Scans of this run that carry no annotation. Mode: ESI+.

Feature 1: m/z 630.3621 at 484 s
strong (>30%): 102.066 124.080 133.085 146.093 177.112
medium (5-30%): 117.090 144.076 155.099 166.090 168.107 199.125 221.138 232.129 370.233

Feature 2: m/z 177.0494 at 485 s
strong (>30%): 117.056 121.028 130.065 144.044 149.023 159.068
medium (5-30%): 101.002 115.054 116.048 120.044 128.059 131.072 132.080 145.047

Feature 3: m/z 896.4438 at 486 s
strong (>30%): 832.452 833.457 896.449
medium (5-30%): 102.066 117.090 124.079 133.085 146.093 177.112 221.138 834.460
weak (<5%): 144.076 155.097 193.112

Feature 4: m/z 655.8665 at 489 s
strong (>30%): 124.080 133.085 177.112 225.123 243.134 314.207 342.202
medium (5-30%): 102.066 146.093 172.097 329.182 343.205 473.243 570.329

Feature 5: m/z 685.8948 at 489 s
strong (>30%): 102.066 124.080 133.085 177.112 201.123 253.154 267.170 271.165 329.181 343.198 370.233 384.249 501.275
medium (5-30%): 187.108

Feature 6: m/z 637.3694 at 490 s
strong (>30%): 102.067 124.080 133.085 146.093 177.112
medium (5-30%): 117.090 144.076 155.099 166.090 168.106 188.103 199.125 221.138 232.130

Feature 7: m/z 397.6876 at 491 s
strong (>30%): 397.691
medium (5-30%): 129.102 130.065 284.114 341.150 341.651 388.686
weak (<5%): 126.054 159.093 275.111 318.146 388.319 389.187 390.304

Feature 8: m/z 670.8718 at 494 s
strong (>30%): 102.066 124.080 129.101 133.085 146.093 177.112 200.128 239.139 328.223 356.218 487.258
medium (5-30%): 172.133 370.233 571.320

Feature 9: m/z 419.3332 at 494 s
strong (>30%): 347.157 410.333 410.833
medium (5-30%): 248.089 298.124 347.659 348.157 348.659 349.156 373.807 388.319 388.818 396.690 411.336

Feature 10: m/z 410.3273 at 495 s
strong (>30%): 339.170 362.173 362.674
medium (5-30%): 312.147 313.141 339.672 363.177
weak (<5%): 290.138 299.146 303.143 341.170 353.168 401.303 404.714

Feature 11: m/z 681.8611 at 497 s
strong (>30%): 102.066 124.080 129.101 133.085 146.093 177.112 201.123 253.155 343.197 370.233
medium (5-30%): 144.077 203.103 342.239 345.177

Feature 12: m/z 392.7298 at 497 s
strong (>30%): 114.090 120.080 225.123
medium (5-30%): 95.084 121.084 129.102 142.086 149.024 169.134 171.148 197.128 199.145 217.154 231.112

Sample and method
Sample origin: Photorhabdus or Xenorhabdus
Acquired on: impact
Preparation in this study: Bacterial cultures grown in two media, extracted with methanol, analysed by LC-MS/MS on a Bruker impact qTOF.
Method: Bruker impact qTOF LC-MS/MS
Extract: methanol
Material: bacterial culture extract
Data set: PhotoXeno Thai screen
